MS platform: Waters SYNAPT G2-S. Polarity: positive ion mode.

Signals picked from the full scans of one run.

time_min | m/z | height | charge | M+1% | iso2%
14.20 | 133.065 | 6.8e2 | - | - | -
14.20 | 299.294 | 4.4e2 | - | - | -
14.23 | 229.140 | 4.9e2 | - | - | -
14.23 | 182.940 | 3.5e2 | - | - | -
14.29 | 281.050 | 1.5e3 | - | - | -
14.29 | 299.061 | 5.3e2 | - | - | -
14.29 | 257.246 | 4.1e2 | - | - | -
14.29 | 355.069 | 3.8e2 | - | - | -
14.33 | 196.920 | 1.2e3 | - | - | -
14.33 | 178.910 | 1.0e3 | - | - | -
14.34 | 301.075 | 1.3e3 | - | - | -
14.38 | 281.051 | 1.5e3 | - | - | -
14.38 | 179.106 | 1.3e3 | - | - | -
14.38 | 250.118 | 1.1e3 | 1 | 15 | -
14.38 | 170.097 | 1.1e3 | - | - | -
14.38 | 159.116 | 7.2e2 | - | - | -
14.38 | 271.262 | 6.5e2 | - | - | -
14.38 | 299.060 | 6.1e2 | - | - | -
14.38 | 282.050 | 5.4e2 | - | - | -
14.38 | 223.064 | 5.0e2 | - | - | -
14.38 | 355.070 | 4.4e2 | - | - | -
14.47 | 281.050 | 1.5e3 | - | - | -
14.47 | 219.173 | 1.1e3 | - | - | -
14.47 | 299.062 | 6.9e2 | - | - | -
14.47 | 220.180 | 3.8e2 | - | - | -
14.51 | 140.961 | 5.0e2 | - | - | -
14.52 | 301.074 | 1.2e3 | - | - | -
14.52 | 196.920 | 1.2e3 | - | - | -
14.52 | 191.941 | 1.0e3 | - | - | -
14.60 | 168.925 | 9.7e2 | - | - | -
14.65 | 161.096 | 3.1e3 | - | - | -
14.65 | 281.050 | 1.7e3 | 1 | 29 | -
14.65 | 179.107 | 1.3e3 | - | - | -
14.65 | 250.118 | 1.2e3 | - | - | -
14.65 | 170.097 | 8.0e2 | - | - | -
14.65 | 299.294 | 4.7e2 | - | - | -
14.73 | 271.263 | 4.2e2 | - | - | -
14.75 | 219.174 | 1.1e3 | - | - | -
14.75 | 281.050 | 1.1e3 | - | - | -
14.75 | 223.064 | 6.3e2 | - | - | -
14.75 | 159.117 | 6.3e2 | - | - | -
14.75 | 299.061 | 4.9e2 | - | - | -
14.75 | 133.065 | 4.8e2 | - | - | -
14.75 | 297.082 | 4.1e2 | - | - | -
14.75 | 355.069 | 3.7e2 | - | - | -
14.75 | 282.050 | 3.4e2 | - | - | -
14.78 | 184.969 | 5.2e2 | - | - | -
14.83 | 177.128 | 2.7e3 | - | - | -
14.83 | 281.050 | 1.5e3 | - | - | -
14.83 | 179.107 | 1.3e3 | - | - | -
14.83 | 250.118 | 1.1e3 | - | - | -
14.83 | 219.174 | 9.9e2 | - | - | -
14.83 | 299.062 | 5.8e2 | - | - | -
14.83 | 271.263 | 5.7e2 | - | - | -
14.93 | 281.050 | 1.5e3 | - | - | -
14.93 | 179.107 | 1.2e3 | - | - | -
14.93 | 219.174 | 9.6e2 | - | - | -
14.93 | 170.096 | 8.0e2 | - | - | -
14.93 | 299.062 | 5.9e2 | - | - | -
14.93 | 223.063 | 4.3e2 | - | - | -
